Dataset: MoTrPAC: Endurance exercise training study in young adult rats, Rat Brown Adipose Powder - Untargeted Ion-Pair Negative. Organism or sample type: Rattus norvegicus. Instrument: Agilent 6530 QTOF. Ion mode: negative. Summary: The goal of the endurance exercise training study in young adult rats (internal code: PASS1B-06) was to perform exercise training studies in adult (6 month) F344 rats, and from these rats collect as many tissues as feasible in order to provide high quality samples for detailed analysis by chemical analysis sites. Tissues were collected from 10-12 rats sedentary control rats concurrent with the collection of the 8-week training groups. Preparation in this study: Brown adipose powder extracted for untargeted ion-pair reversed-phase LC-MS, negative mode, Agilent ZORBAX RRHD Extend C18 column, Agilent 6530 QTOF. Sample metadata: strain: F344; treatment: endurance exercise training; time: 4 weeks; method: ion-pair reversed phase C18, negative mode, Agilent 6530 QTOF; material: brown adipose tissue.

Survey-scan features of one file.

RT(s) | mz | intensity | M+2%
87 | 331.119 | 6.1e3 | -
87 | 129.020 | 5.2e3 | -
87 | 111.010 | 3.9e3 | -
87 | 214.182 | 3.8e3 | -
87 | 346.057 | 3.1e3 | -
87 | 57.036 | 3.0e3 | -
87 | 245.078 | 3.0e3 | -
87 | 260.149 | 2.7e3 | -
87 | 790.098 | 2.7e3 | -
87 | 367.101 | 2.5e3 | -
87 | 430.090 | 2.5e3 | -
87 | 316.035 | 2.3e3 | -
88 | 255.133 | 1.2e4 | -
88 | 112.988 | 6.8e3 | -
88 | 412.118 | 4.6e3 | -
88 | 355.060 | 4.1e3 | -
88 | 343.163 | 3.9e3 | -
88 | 611.144 | 3.1e3 | -
88 | 488.153 | 2.9e3 | -
88 | 304.155 | 2.4e3 | -
88 | 337.136 | 2.4e3 | -
89 | 356.066 | 4.9e3 | -
89 | 226.083 | 4.7e3 | -
89 | 431.094 | 4.1e3 | -
89 | 232.013 | 3.6e3 | -
89 | 486.079 | 3.5e3 | -
89 | 413.123 | 3.2e3 | -
89 | 361.077 | 2.8e3 | -
90 | 198.075 | 9.2e3 | -
90 | 274.061 | 8.5e3 | -
90 | 99.010 | 7.2e3 | -
90 | 292.034 | 5.0e3 | -
90 | 296.135 | 4.4e3 | -
90 | 377.044 | 2.6e3 | -
90 | 280.077 | 2.5e3 | -
90 | 295.046 | 2.3e3 | -
91 | 438.068 | 2.6e3 | -
92 | 456.041 | 2.4e3 | -
93 | 320.076 | 2.4e3 | -
95 | 669.145 | 3.6e3 | -
95 | 768.117 | 3.2e3 | -
95 | 810.164 | 3.0e3 | -
95 | 951.182 | 2.4e3 | -
96 | 222.015 | 5.4e3 | -
96 | 627.098 | 4.3e3 | -
96 | 318.986 | 2.9e3 | -
96 | 909.136 | 2.7e3 | -
96 | 643.068 | 2.4e3 | -
97 | 281.031 | 1.1e4 | -
97 | 444.032 | 6.8e3 | -
97 | 460.003 | 3.2e3 | -
97 | 298.003 | 3.2e3 | -
97 | 649.079 | 2.4e3 | -
97 | 665.051 | 2.3e3 | -
98 | 466.014 | 2.9e3 | -
98 | 378.999 | 2.8e3 | -
98 | 239.938 | 2.5e3 | -
98 | 585.049 | 2.5e3 | -
98 | 601.020 | 2.5e3 | -
99 | 303.013 | 1.1e4 | -
99 | 379.001 | 3.3e3 | -
99 | 255.953 | 3.3e3 | -
99 | 337.956 | 3.0e3 | -
99 | 607.032 | 2.5e3 | -
100 | 383.097 | 5.7e3 | -
100 | 474.141 | 4.1e3 | -
100 | 274.022 | 3.4e3 | -
100 | 352.021 | 3.3e3 | -
101 | 319.984 | 5.5e3 | -
101 | 401.986 | 4.1e3 | -
101 | 333.121 | 3.0e3 | -
102 | 269.010 | 3.7e3 | -
103 | 243.063 | 5.6e3 | -
103 | 392.967 | 3.6e3 | -
103 | 351.014 | 2.3e3 | -
104 | 245.031 | 3.6e3 | -
104 | 286.982 | 2.9e3 | -
104 | 195.998 | 2.9e3 | -
105 | 282.054 | 6.4e3 | -
105 | 211.002 | 4.2e3 | -
105 | 358.039 | 4.2e3 | -
105 | 193.023 | 3.7e3 | -
105 | 376.012 | 2.9e3 | -
105 | 469.033 | 2.6e3 | -
105 | 440.043 | 2.5e3 | -
105 | 458.014 | 2.5e3 | -
106 | 311.046 | 4.8e3 | -
107 | 326.001 | 3.7e3 | -
108 | 395.063 | 1.1e4 | -
108 | 413.034 | 6.2e3 | -
108 | 481.993 | 3.8e3 | -
108 | 571.022 | 2.8e3 | -
108 | 482.078 | 2.7e3 | -
108 | 493.036 | 2.4e3 | -
109 | 477.066 | 9.3e3 | 24
109 | 406.009 | 6.7e3 | 54
109 | 328.108 | 5.0e3 | -
109 | 559.070 | 4.9e3 | -
109 | 484.091 | 4.9e3 | -
109 | 577.040 | 4.7e3 | 47
109 | 495.038 | 4.5e3 | 94
109 | 566.095 | 4.2e3 | -
109 | 401.080 | 4.1e3 | -
109 | 326.004 | 3.6e3 | -
109 | 476.058 | 3.5e3 | -
109 | 584.067 | 3.1e3 | -
109 | 553.049 | 3.0e3 | -
109 | 659.043 | 2.6e3 | 74
109 | 430.024 | 2.6e3 | -
109 | 558.063 | 2.4e3 | -
109 | 635.049 | 2.3e3 | -
110 | 470.039 | 9.1e3 | -
110 | 324.006 | 6.5e3 | -
110 | 488.012 | 6.1e3 | 57
110 | 233.021 | 4.9e3 | -
110 | 295.040 | 4.7e3 | -
110 | 312.050 | 4.6e3 | -
110 | 646.000 | 4.0e3 | -
110 | 563.997 | 3.9e3 | -
110 | 263.985 | 3.7e3 | -
110 | 546.026 | 3.3e3 | -
110 | 653.025 | 3.2e3 | -
110 | 483.083 | 2.8e3 | -
110 | 565.995 | 2.8e3 | -
110 | 287.963 | 2.3e3 | -
111 | 394.052 | 4.6e3 | -
111 | 552.042 | 3.9e3 | -
111 | 647.998 | 2.5e3 | -
111 | 568.014 | 2.4e3 | -
111 | 655.022 | 2.4e3 | -
111 | 581.979 | 2.3e3 | -
112 | 143.992 | 4.1e3 | -
112 | 464.021 | 3.9e3 | -
112 | 570.015 | 3.7e3 | -
112 | 206.009 | 3.7e3 | -
112 | 483.992 | 2.7e3 | -
112 | 506.005 | 2.4e3 | -
112 | 628.028 | 2.4e3 | -
114 | 146.966 | 3.9e3 | -
114 | 516.954 | 3.1e3 | -
114 | 518.953 | 2.3e3 | -
115 | 556.972 | 7.7e3 | -
115 | 480.985 | 7.2e3 | -
115 | 236.972 | 6.6e3 | -
116 | 398.982 | 8.5e3 | -
116 | 456.997 | 6.8e3 | -
116 | 539.001 | 6.1e3 | -
116 | 638.975 | 5.2e3 | -
116 | 476.966 | 3.8e3 | -
116 | 482.983 | 3.7e3 | -
116 | 422.999 | 3.3e3 | -
117 | 474.969 | 7.2e3 | -
117 | 492.960 | 3.8e3 | -
117 | 656.960 | 3.0e3 | -
118 | 381.010 | 1.3e4 | -
118 | 316.979 | 5.6e3 | -
118 | 621.002 | 3.7e3 | -
118 | 562.988 | 3.6e3 | -
118 | 305.023 | 3.5e3 | -
118 | 340.995 | 2.5e3 | -
118 | 720.973 | 2.4e3 | -
119 | 392.967 | 5.7e3 | -
119 | 400.980 | 4.0e3 | -
119 | 434.954 | 3.5e3 | -
119 | 505.001 | 2.3e3 | -
119 | 674.941 | 2.3e3 | -
120 | 374.993 | 9.7e3 | -
120 | 479.006 | 5.5e3 | -
120 | 545.016 | 4.1e3 | -
120 | 558.969 | 3.9e3 | -
120 | 714.950 | 2.3e3 | -
121 | 463.013 | 9.0e3 | -
121 | 451.039 | 5.9e3 | -
121 | 572.968 | 5.9e3 | -
121 | 252.968 | 5.2e3 | -
121 | 220.009 | 4.7e3 | -
121 | 510.935 | 4.1e3 | -
121 | 387.028 | 3.5e3 | -
121 | 561.002 | 3.4e3 | -
121 | 632.959 | 2.5e3 | -
121 | 318.976 | 2.3e3 | -
122 | 397.006 | 1.3e4 | -
122 | 375.023 | 1.2e4 | -
122 | 321.019 | 6.5e3 | -
122 | 293.021 | 5.8e3 | -
122 | 496.978 | 5.3e3 | -
122 | 233.000 | 5.1e3 | -
122 | 574.961 | 4.3e3 | -
122 | 282.027 | 3.2e3 | -
122 | 403.020 | 3.1e3 | -
122 | 492.990 | 2.9e3 | -
122 | 640.972 | 2.7e3 | -
122 | 532.930 | 2.6e3 | -
122 | 557.978 | 2.4e3 | -
123 | 332.976 | 9.3e3 | 50
123 | 414.978 | 7.8e3 | 74
123 | 498.985 | 4.2e3 | -
123 | 516.958 | 3.4e3 | -
123 | 580.986 | 3.1e3 | -
123 | 590.946 | 3.1e3 | -
